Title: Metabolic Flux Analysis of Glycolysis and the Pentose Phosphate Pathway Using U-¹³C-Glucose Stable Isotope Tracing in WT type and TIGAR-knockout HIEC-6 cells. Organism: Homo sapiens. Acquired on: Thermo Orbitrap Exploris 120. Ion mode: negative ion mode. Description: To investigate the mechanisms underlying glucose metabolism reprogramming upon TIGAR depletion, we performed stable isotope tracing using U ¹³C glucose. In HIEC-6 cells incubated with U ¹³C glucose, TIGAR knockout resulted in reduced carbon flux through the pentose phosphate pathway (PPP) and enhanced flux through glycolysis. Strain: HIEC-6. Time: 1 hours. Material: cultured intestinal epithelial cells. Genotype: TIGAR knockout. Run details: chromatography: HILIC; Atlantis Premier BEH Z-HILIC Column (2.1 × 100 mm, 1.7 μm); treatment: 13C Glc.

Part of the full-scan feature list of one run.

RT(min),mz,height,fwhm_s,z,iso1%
2.41,132.0125,1.3e6,2,-,-
2.41,214.0156,5.5e5,5,1,8
2.41,248.9511,3.0e5,5,-,-
2.42,189.9711,3.3e5,8,-,-
2.42,168.9893,2.8e5,7,-,-
2.42,148.9213,1.9e5,5,-,-
2.42,262.8804,5.1e5,8,-,-
2.42,149.9191,2.2e5,3,-,-
2.42,193.0280,2.0e5,3,-,-
2.42,115.0505,1.8e5,4,-,-
2.43,194.9058,1.7e6,2,-,-
2.44,166.0179,1.1e6,3,-,-
2.44,212.0904,1.0e6,1,-,-
2.44,287.0142,7.5e5,4,1,8
2.44,321.9498,2.4e5,4,-,-
2.44,149.9191,2.2e5,3,-,-
2.44,216.9900,5.1e5,7,-,-
2.44,381.9708,3.7e5,4,1,12
2.45,357.9264,7.4e5,4,1,11
2.45,460.1235,2.4e5,4,-,-
2.45,224.9067,1.7e6,6,-,-
2.45,380.0458,1.0e6,3,1,16
2.45,285.0892,1.0e6,4,1,14
2.45,260.8834,7.1e5,8,-,-
2.45,125.8747,6.2e5,5,-,-
2.45,320.0249,5.4e5,3,-,-
2.45,453.0444,4.0e5,3,1,14
2.45,188.0460,2.9e5,5,-,-
2.45,127.8717,1.9e5,5,-,-
2.45,212.0904,1.5e6,1,-,-
2.45,117.9287,7.3e5,4,-,-
2.45,306.0493,3.4e5,5,1,14
2.45,283.0027,3.4e5,6,1,11
2.45,319.0271,2.0e5,2,1,17
2.45,531.1968,2.0e5,2,-,-
2.45,285.9772,1.8e5,5,-,-
2.46,356.0013,1.5e6,4,1,9
2.46,449.1940,7.7e5,2,1,21
2.46,451.1191,7.7e5,3,1,17
2.46,226.9038,5.2e5,5,-,-
2.46,246.0281,5.1e5,5,-,-
2.46,293.1754,2.7e5,4,1,30
2.46,338.9950,2.3e5,3,-,-
2.46,448.1963,2.3e5,2,-,-
2.46,262.9525,2.2e5,3,-,-
2.46,258.9582,1.9e6,4,1,7
2.46,283.1639,1.7e6,3,1,13
2.46,354.0761,1.5e6,3,1,10
2.46,100.9336,1.1e6,3,-,-
2.46,307.0472,9.7e5,5,1,12
2.46,236.0598,9.3e5,4,1,9
2.46,115.9207,7.9e5,3,-,-
2.46,377.1227,5.0e5,3,-,-
2.46,317.1017,4.5e5,3,1,14
2.46,114.9341,3.8e5,12,-,-
2.46,208.0559,3.1e5,3,-,-
2.46,253.1445,3.0e5,6,-,-
2.46,247.0260,2.8e5,4,1,13
2.46,215.0648,2.3e5,4,1,22
2.46,353.0782,2.2e5,3,-,-
2.46,275.0370,1.8e5,4,-,-
2.46,131.0844,1.8e5,3,-,-
2.47,202.0788,7.2e5,6,-,-
2.47,171.0775,5.7e5,5,1,10
2.47,265.0366,3.4e5,5,-,-
2.47,94.9808,2.8e5,3,-,-
2.47,248.0237,2.4e5,4,-,-
2.47,263.9541,2.2e5,4,-,-
2.47,288.0765,2.1e5,5,-,-
2.47,192.9114,1.8e5,7,-,-
2.47,157.0367,4.5e5,2,-,-
2.47,222.9816,2.9e5,5,-,-
2.47,265.9512,2.3e5,4,-,-
2.47,201.0710,2.1e5,6,-,-
2.48,117.9287,7.7e5,1,-,-
2.48,209.1547,6.0e5,6,1,15
2.48,215.0675,5.1e5,5,1,10
2.48,522.1890,2.9e5,2,1,30
2.48,99.9258,2.7e5,14,-,-
2.48,218.0774,2.3e5,5,-,-
2.48,524.1140,2.2e5,2,1,23
2.48,316.8900,1.8e5,6,1,25
2.48,356.1591,4.8e5,3,1,19
2.48,358.0842,3.4e5,4,1,19
2.48,174.0875,2.4e5,5,-,-
2.48,390.0969,2.4e5,3,-,-
2.49,159.0927,3.8e5,3,1,13
2.49,331.9535,3.5e5,3,1,17
2.49,427.0713,3.1e5,3,-,-
2.49,116.0506,3.8e5,3,-,-
2.49,429.1544,3.7e5,2,1,25
2.49,261.0412,2.9e5,4,-,-
2.49,428.9965,2.2e5,3,-,-
2.49,236.9528,2.1e5,7,-,-
2.49,225.0645,4.5e5,4,-,-
2.49,85.0043,3.6e5,14,-,-
2.49,135.8948,2.3e5,9,-,-
2.50,134.8947,1.6e6,14,-,-
2.50,159.9392,6.7e5,5,-,-
2.50,136.8917,5.2e5,8,-,-
